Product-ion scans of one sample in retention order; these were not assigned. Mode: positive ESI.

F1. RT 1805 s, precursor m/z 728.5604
589.5530:3 392.3790:4 367.3751:14 364.3030:4 339.2540:13 313.2961:7 185.0520:6 184.0511:100 95.1030:3 86.0710:3

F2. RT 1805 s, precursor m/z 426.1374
409.0850:4 385.3370:4 383.8390:12 383.3260:5 373.4101:8 370.2560:3 355.6500:100 349.3810:7 349.0540:9 324.1260:3 312.7790:3 289.0891:4 284.7050:7 271.0261:69 228.9861:57 201.9340:4 184.0560:5 114.0360:3 109.0090:7 101.0300:13 100.1250:4 99.0901:4 87.9421:4 85.0540:8 80.9930:4 71.0050:5 58.9421:5 56.8950:7

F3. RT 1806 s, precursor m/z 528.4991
510.4730:26 500.5060:6 460.1521:8 443.6731:6 406.7460:8 402.8611:13 402.3190:6 401.2260:6 374.3910:6 370.8640:6 327.8690:11 302.3661:6 286.2950:7 283.2890:21 229.0751:10 184.0630:100 128.8581:9 115.0520:5 111.1341:14 104.0971:53 101.0251:10 89.0660:9 86.0421:14 85.0050:33 82.9980:8 74.0880:5 70.9710:10 56.9630:6

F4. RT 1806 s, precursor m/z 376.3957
341.0560:34 299.1731:44 298.1360:32 266.3241:45 257.1190:29 243.1450:33 240.1721:29 231.2651:33 215.0590:34 203.1860:44 200.0161:25 189.1621:33 185.1420:27 161.1521:100 149.0950:35 147.0860:90 135.1181:71 120.9630:29 119.0141:34 113.1270:25 109.1040:62 95.1100:85 87.0781:24 84.1021:24 80.9600:29 71.0691:37 67.0021:31 54.9361:34

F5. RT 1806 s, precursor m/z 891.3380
891.3410:19 874.4650:48 874.0530:13 806.5690:20 759.7840:6 754.6171:7 747.4030:26 708.7610:6 624.0131:7 623.5031:31 616.9850:10 607.4900:9 601.6291:10 598.4550:7 597.5630:7 520.2720:6 507.4980:9 504.3160:9 490.3711:9 428.2460:19 427.2370:7 358.7621:9 314.3660:100 306.1221:15 239.1180:6 184.0531:25 146.9571:17 116.9880:7

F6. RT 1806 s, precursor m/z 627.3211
545.2840:84 463.2170:24 407.1171:27 341.3521:100 339.2230:20 337.0500:11 325.0250:13 323.1970:16 296.1600:11 241.0310:18 239.9841:23 239.1030:19 227.1071:17 226.1110:15 221.0301:13 203.2120:15 158.9841:41 133.1040:12 119.1320:13 94.9291:17 93.0601:17 91.0730:28 82.9560:13 80.9790:20 79.0841:12 74.9130:10 73.0130:16 66.9820:13

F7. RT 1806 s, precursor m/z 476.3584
381.3100:25 369.1841:72 355.0960:13 339.1420:2 313.1901:14 299.0641:81 295.0610:75 285.2000:2 282.9230:2 281.0190:21 239.0780:100 229.0810:2 227.0340:16 225.0031:83 223.0230:4 221.0660:74 166.9601:41 159.0670:3 149.0531:55 117.0580:4 91.0620:9 73.0701:12

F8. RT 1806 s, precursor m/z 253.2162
235.2360:23 224.9210:15 211.0590:16 207.1111:19 197.1631:100 193.2120:14 179.0780:31 159.1050:21 141.0830:51 137.0650:14 127.0240:12 125.0670:15 123.0670:43 113.1231:12 111.1520:17 109.1260:43 107.1290:16 98.9700:68 96.9481:28 95.1140:49 85.0860:18 83.0981:27 81.0640:29 71.0330:13 69.0060:31 67.0210:13 58.9800:15 56.9290:62

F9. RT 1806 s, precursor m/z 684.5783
666.6750:21 649.5870:74 621.1061:14 569.5161:20 551.6671:37 551.3101:30 537.4520:24 518.8770:15 514.4650:11 439.4690:11 429.1110:28 411.3661:100 385.2740:20 383.2790:13 358.9810:64 355.1180:29 339.3330:21 311.2820:14 299.1271:22 239.2060:45 227.0280:11 184.1190:35 165.1180:14 111.1410:13 98.9340:12 97.0880:11 91.0600:22 83.0910:12

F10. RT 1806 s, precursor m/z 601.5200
545.4951:33 527.6120:8 474.9870:8 453.9561:11 453.4720:10 411.6821:12 383.6900:12 339.2450:22 263.3000:21 245.1631:11 201.0960:9 165.0661:21 163.1560:13 149.0061:9 137.0690:14 135.0871:22 133.1150:23 123.1420:33 121.0681:32 111.0620:17 109.0990:51 107.0180:28 94.9910:72 93.0590:20 83.0680:50 81.1110:100 79.0710:14 67.0430:35

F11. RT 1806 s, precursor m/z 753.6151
570.6060:6 186.0370:12 185.0220:29 184.1091:100 86.0751:4

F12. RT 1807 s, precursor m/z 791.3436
775.2830:5 733.5410:5 651.5720:3 315.2860:17 314.3860:8 185.0890:4 184.0401:100

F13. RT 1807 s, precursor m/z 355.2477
303.0751:4 285.0370:100 277.1220:5 269.0520:12 267.1931:14 249.1971:18 221.2340:5 192.9950:3 179.1600:3 175.1060:4 165.0770:6 151.0801:3 149.0511:5 147.0271:4 137.1240:3 133.1190:3 122.9070:4 97.1070:5 95.0161:5 91.1240:59 84.9921:4 83.1191:4 81.0390:3 73.0230:60 71.0630:6 68.9851:4 67.0780:4 56.9720:22

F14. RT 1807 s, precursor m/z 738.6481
681.7480:3 681.4330:4 611.4150:3 599.5311:13 313.3150:4 186.1600:9 185.8570:2 185.0820:24 184.0320:100 86.0241:5

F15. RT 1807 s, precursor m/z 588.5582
570.6071:31 569.4190:3 553.5870:15 455.6801:3 440.7841:2 398.8700:5 371.8080:3 357.2990:3 356.6870:10 346.4060:48 314.3151:4 299.3360:49 283.2901:3 280.2401:8 262.2720:100 254.1480:5 250.2690:25 249.8030:3 248.2970:10 236.2380:11 225.1590:4 207.2570:2 135.0110:2 108.9320:3 95.1200:11 88.0710:2 71.0411:4 68.9211:3

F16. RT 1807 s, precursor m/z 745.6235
745.6240:9 621.5240:10 604.6880:11 185.0790:14 184.0840:100 146.9320:3 86.0710:4

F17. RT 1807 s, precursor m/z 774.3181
717.5861:35 716.5900:4 716.0850:8 652.6400:78 605.8781:6 593.5630:52 592.7321:3 592.3670:3 578.8911:9 571.6660:21 543.0710:4 542.7440:4 514.9070:6 510.9550:17 483.7721:4 468.9260:13 426.7671:14 399.8221:3 385.2910:7 384.7540:8 355.1110:3 316.3340:19 315.2250:16 186.0730:4 185.0790:18 184.1240:100 146.9330:36 86.0640:14

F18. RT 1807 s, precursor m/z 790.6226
731.5961:4 607.5710:3 186.0300:11 185.0580:22 184.0941:100

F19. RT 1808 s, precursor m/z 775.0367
716.5190:3 714.9390:5 592.5831:3 541.9770:3 509.9710:7 467.8930:5 425.8481:3 315.3560:70 314.3160:38 185.0051:7 184.0990:100 125.0831:2 86.0710:5

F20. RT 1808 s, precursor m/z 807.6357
807.6420:12 748.6411:16 624.6511:25 602.6331:4 361.3021:3 185.0401:15 184.0480:100 146.9940:5

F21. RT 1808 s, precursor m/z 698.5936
551.5790:73 453.5520:4 439.4500:3 425.3910:100 369.0830:8 313.0750:3 299.0490:13 295.0720:14 239.0901:23 224.9410:12 221.1600:17 167.1080:9 149.0620:7 113.1250:3 109.0950:3 95.0900:3 84.9911:3 80.9870:3 73.0390:3 71.0170:5 66.9980:4

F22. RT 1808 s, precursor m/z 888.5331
829.5680:7 761.5760:2 712.3651:2 705.6190:7 695.4370:3 628.5281:9 613.4050:3 606.3170:2 571.6740:2 571.2570:7 569.3911:13 502.3900:3 489.2450:6 487.1320:10 427.9651:7 427.2840:100 426.8980:2 405.1110:7 342.3461:3 268.1550:2 199.1901:2 184.0470:31 86.0810:7

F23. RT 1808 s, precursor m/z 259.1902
240.9790:31 231.0111:44 216.9210:58 215.0651:27 203.1731:54 201.2250:27 189.1531:60 175.0311:74 173.0400:30 170.9290:54 149.0111:46 146.9991:52 145.0491:61 143.0791:32 137.1051:29 133.1200:32 129.0480:100 123.0700:86 120.9570:55 107.0550:54 105.0040:34 101.0160:86 99.1281:61 95.0180:45 81.0621:50 69.0601:46 56.9600:80 54.9381:39

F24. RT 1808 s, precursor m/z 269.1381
252.2201:7 242.2921:17 228.0540:15 224.1451:16 217.0900:10 214.2020:13 198.9910:9 196.9651:11 175.0770:9 172.0760:13 158.0040:34 154.8800:10 126.0980:16 123.0850:13 110.1000:8 109.0950:15 100.0470:54 99.0220:82 95.0750:23 88.0221:11 81.0611:9 71.0130:51 69.9980:13 69.0790:21 58.0401:8 56.9040:100 55.9511:14 55.0040:28

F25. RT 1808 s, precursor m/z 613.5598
595.7650:2 595.4221:2 579.0200:5 578.4930:100 577.5580:2 557.4210:2 501.3741:3 465.8170:4 423.8530:5 382.1161:2 353.6980:4 340.1530:8 339.2541:11 314.3240:11 313.3640:12 266.3100:2 265.0400:3 264.3110:2 239.2180:2 123.1430:3 109.1230:2 95.1080:4 85.0810:3 83.0760:6 81.0340:6 70.9870:3 69.0111:3 66.9571:3

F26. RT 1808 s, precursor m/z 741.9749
700.0060:14 619.1771:16 618.8670:50 618.5120:19 578.8480:12 577.7720:12 576.7510:15 569.7170:9 560.0040:10 537.0070:97 524.2050:12 523.6840:11 509.9401:33 494.9830:63 468.1341:10 467.7030:11 453.3931:17 452.7870:36 399.0891:15 397.4450:11 382.6821:13 355.0030:11 327.9430:11 286.1450:10 187.1491:9 186.0750:28 185.0551:35 184.0730:100

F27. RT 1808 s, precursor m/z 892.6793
874.4421:3 807.7170:9 769.7280:3 748.4770:11 624.4980:13 617.4620:2 573.2370:4 437.4791:3 430.3741:3 428.9870:3 428.2600:3 355.0350:4 353.2530:2 306.0180:2 296.0331:2 264.2361:6 224.8770:2 184.0661:100 146.9791:5 125.0000:2 104.1240:2 86.1150:10

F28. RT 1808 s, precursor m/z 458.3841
440.3900:6 402.2510:25 326.1300:4 315.1830:9 308.3390:78 243.0191:4 203.1660:42 202.1920:8 198.9681:16 185.1310:23 181.0650:30 165.0390:7 153.0320:10 143.0640:12 139.0651:6 133.0221:8 127.1020:100 125.0000:12 123.0710:10 121.0331:7 120.1410:4 109.1030:12 100.0111:7 97.1070:8 89.0200:6 88.0130:11 71.0220:10 57.0270:9

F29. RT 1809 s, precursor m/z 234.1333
217.0970:100 216.1730:6 205.9980:8 199.0780:9 192.1731:3 188.0680:4 173.0240:45 160.0501:3 155.0721:79 146.9720:13 136.0771:5 128.9970:6 122.0700:4 119.1100:2 111.0610:52 104.9100:3 100.8740:4 94.1091:3 84.9750:3 82.9530:16 73.0481:4 70.0301:3 68.9320:5 66.9210:4 58.9210:4 57.9670:3 56.9821:12 54.9521:18

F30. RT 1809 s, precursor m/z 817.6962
758.6260:21 758.2730:2 634.5350:7 612.5131:2 187.1050:5 186.0820:15 185.0930:31 184.1171:100 146.9740:4 124.9830:2 70.9841:2

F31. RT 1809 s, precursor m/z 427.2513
203.1010:100 185.1620:29 167.1040:2 157.0741:3 149.0450:3 139.0851:30 121.0940:11 97.1100:3 81.0660:3 71.0780:14 57.0881:9

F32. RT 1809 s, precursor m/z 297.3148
283.0130:15 280.9620:9 279.3461:7 269.0970:4 266.9430:6 228.8591:13 226.9801:100 226.0311:16 225.1210:33 139.0810:7 133.1490:7 125.0170:4 123.1540:4 121.0720:6 111.0820:10 97.1211:17 95.0590:8 91.0810:20 87.0101:4 85.0790:7 83.0190:12 81.0130:16 75.0350:8 73.0071:25 71.0571:15 68.9190:14 66.9420:4 56.9841:28

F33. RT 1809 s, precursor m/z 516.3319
499.4430:2 499.1300:2 498.7140:2 498.2580:2 487.8280:3 460.2131:6 457.0630:5 417.2070:3 415.1941:2 404.1810:6 375.1650:2 355.2450:22 327.1780:18 298.8841:2 281.2410:4 133.1050:3 127.0420:8 121.1230:4 119.0810:28 108.9660:3 102.1131:100 101.0640:3 88.0720:4 86.0690:4 84.8721:4 74.0321:4 57.0610:3

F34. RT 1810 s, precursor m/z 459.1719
383.3730:97 382.3790:8 370.1620:11 314.3541:9 313.0701:7 300.1071:36 299.7291:20 299.1590:16 298.7640:9 296.1461:11 281.8771:10 239.9970:26 239.0700:39 228.0900:7 225.9580:60 225.0830:61 222.0520:26 221.0251:26 216.0531:11 167.9320:19 167.0800:39 159.0181:100 149.9161:24 149.0650:52 119.1300:12 91.0240:14 74.0510:7 73.0720:16

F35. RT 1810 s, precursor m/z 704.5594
392.3390:3 313.2440:18 185.0650:16 184.0840:100 86.0920:3

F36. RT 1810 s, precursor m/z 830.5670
771.5330:31 647.5291:86 625.5970:6 570.5130:2 489.2891:2 185.0450:13 184.0530:100 147.0000:17 124.9240:2 86.0340:14

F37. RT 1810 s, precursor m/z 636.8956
601.4980:75 581.2970:21 554.9290:18 538.8400:19 527.8831:7 512.8301:27 511.8710:19 498.9930:9 496.9870:12 485.9200:23 484.8080:22 483.9501:7 470.8500:37 469.8521:12 443.8510:17 442.9270:11 442.5440:11 428.8150:44 412.7640:14 401.1721:12 400.6530:20 386.8230:23 384.9761:9 358.7061:10 356.8460:10 339.3100:100 337.2160:77 265.2200:10

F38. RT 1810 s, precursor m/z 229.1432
211.1391:2 183.1570:2 150.9830:5 145.0641:2 115.0130:6 114.1561:11 109.0230:3 108.0100:7 105.0450:2 100.1301:100 97.0741:2 95.0830:2 88.0500:4 69.0551:13 67.0351:2 57.0560:2 54.9110:7

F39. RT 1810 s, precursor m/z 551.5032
497.2720:91 441.2451:34 440.2960:19 313.2480:19 297.2901:19 296.2501:32 241.1630:75 240.2350:86 238.9490:27 223.0371:26 221.9750:22 221.2130:23 151.1260:20 138.0860:27 137.1721:19 123.0050:33 110.1100:30 109.1150:40 97.0810:28 96.0340:44 95.0691:86 86.0700:26 85.0821:62 82.0950:27 81.0101:46 72.0160:31 71.0421:100 69.0160:42

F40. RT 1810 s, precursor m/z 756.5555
570.6141:6 186.0721:12 185.0600:30 184.0201:100 86.1050:4

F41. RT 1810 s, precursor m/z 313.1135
225.0220:5 148.9691:50 109.0950:2 99.0800:6 95.0650:3 90.9990:100 85.0620:3 83.0760:2 81.0810:2 71.0680:5 56.9621:10

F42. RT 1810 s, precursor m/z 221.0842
210.8980:2 209.0390:9 195.0631:2 181.1061:3 177.1000:8 162.9871:2 148.9700:100 138.9480:4 121.0360:4 109.1040:3 107.0741:5 99.0960:3 97.0720:4 95.0790:4 93.0680:11 92.0311:4 91.0490:19 83.0130:4 81.0430:3 75.0720:7 74.0620:2 73.0130:21 69.0571:3 56.9310:6 54.9650:3 45.0100:3

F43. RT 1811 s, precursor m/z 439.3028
383.1560:100 379.3110:3 327.0880:82 56.9030:6

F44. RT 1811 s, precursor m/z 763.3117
703.6930:2 639.6630:8 617.6380:2 286.2550:11 186.9710:2 186.0311:17 185.1030:34 184.1201:100 146.9250:4 86.0170:4

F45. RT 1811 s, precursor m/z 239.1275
222.0980:4 221.1080:100 203.1950:4 193.1400:4 165.0820:6 162.9020:5 160.9740:7 151.9931:5 151.0440:5 149.0800:8 141.1530:4 132.9810:9 123.0791:14 119.0800:7 110.9190:7 109.0680:9 105.0930:21 97.0960:5 95.1320:17 90.9640:53 89.0390:19 85.0040:5 83.1070:9 81.0570:7 72.9810:32 69.0130:9 56.9751:23 54.9480:7

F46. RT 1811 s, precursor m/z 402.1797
314.0740:20 313.1430:4 300.0450:28 298.9621:7 296.1400:48 295.7480:5 295.2250:5 294.8960:11 240.2050:23 239.8980:17 239.0620:36 228.1331:7 227.0740:11 226.0110:65 224.9740:60 222.0660:31 221.0990:19 185.1140:5 171.1400:16 167.9401:9 167.0121:15 149.9431:6 149.0240:14 128.9771:6 100.0130:47 99.0371:100 91.0680:11 73.0520:9

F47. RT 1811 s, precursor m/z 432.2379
414.3101:4 361.9640:4 355.3370:5 280.9600:4 214.0810:2 168.0861:4 167.0880:7 159.0130:2 147.0740:3 135.0780:29 133.0460:5 128.9760:6 119.1470:100 107.0311:2 98.9700:3 90.9321:2 68.9230:4

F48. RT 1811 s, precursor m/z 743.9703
701.9950:5 684.5710:8 620.9290:54 620.4561:14 578.7241:11 538.9570:89 525.8680:16 512.4250:10 511.9170:51 510.9590:6 496.9771:29 483.9221:16 470.3241:7 469.7780:27 469.0930:5 454.8020:24 440.7820:5 428.7081:7 426.8590:7 412.7810:34 400.7981:6 384.8210:14 358.9780:9 356.8860:9 355.0160:6 185.1280:18 184.1001:100 124.9450:7

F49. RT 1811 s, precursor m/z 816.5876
757.6411:8 633.6191:3 186.0771:12 185.0840:21 184.1201:100 146.8790:2 86.0191:8

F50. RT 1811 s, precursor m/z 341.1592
324.9471:33 285.2110:6 250.1811:4 188.9070:3 177.0271:3 175.1051:5 173.1320:2 171.0650:4 148.9741:3 137.1600:3 121.0750:3 111.0190:3 109.1100:7 103.1110:3 98.9871:100 97.1271:6 95.0750:10 91.0721:78 85.0600:10 83.0860:7 81.0830:11 75.0140:4 73.0171:86 71.0510:17 68.9900:5 66.9420:4 56.9430:18 54.9490:18

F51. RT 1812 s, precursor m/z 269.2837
213.1610:4 209.0831:3 195.0880:4 158.9381:2 148.9990:2 145.0250:2 143.0921:2 125.0141:3 123.0500:2 111.1111:4 108.9501:4 107.1010:3 99.0370:100 97.1000:5 95.1161:4 85.0671:4 81.0680:7 71.0601:4 69.0551:9 57.0310:11

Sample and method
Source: Homo sapiens
Acquired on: Orbitrap Eclipse
Study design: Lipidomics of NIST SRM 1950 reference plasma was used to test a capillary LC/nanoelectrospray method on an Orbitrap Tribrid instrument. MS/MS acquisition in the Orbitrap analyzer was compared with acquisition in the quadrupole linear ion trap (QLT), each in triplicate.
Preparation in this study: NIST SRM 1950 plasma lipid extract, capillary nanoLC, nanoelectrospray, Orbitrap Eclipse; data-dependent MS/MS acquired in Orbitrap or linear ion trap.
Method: MS/MS in quadrupole linear ion trap
Material: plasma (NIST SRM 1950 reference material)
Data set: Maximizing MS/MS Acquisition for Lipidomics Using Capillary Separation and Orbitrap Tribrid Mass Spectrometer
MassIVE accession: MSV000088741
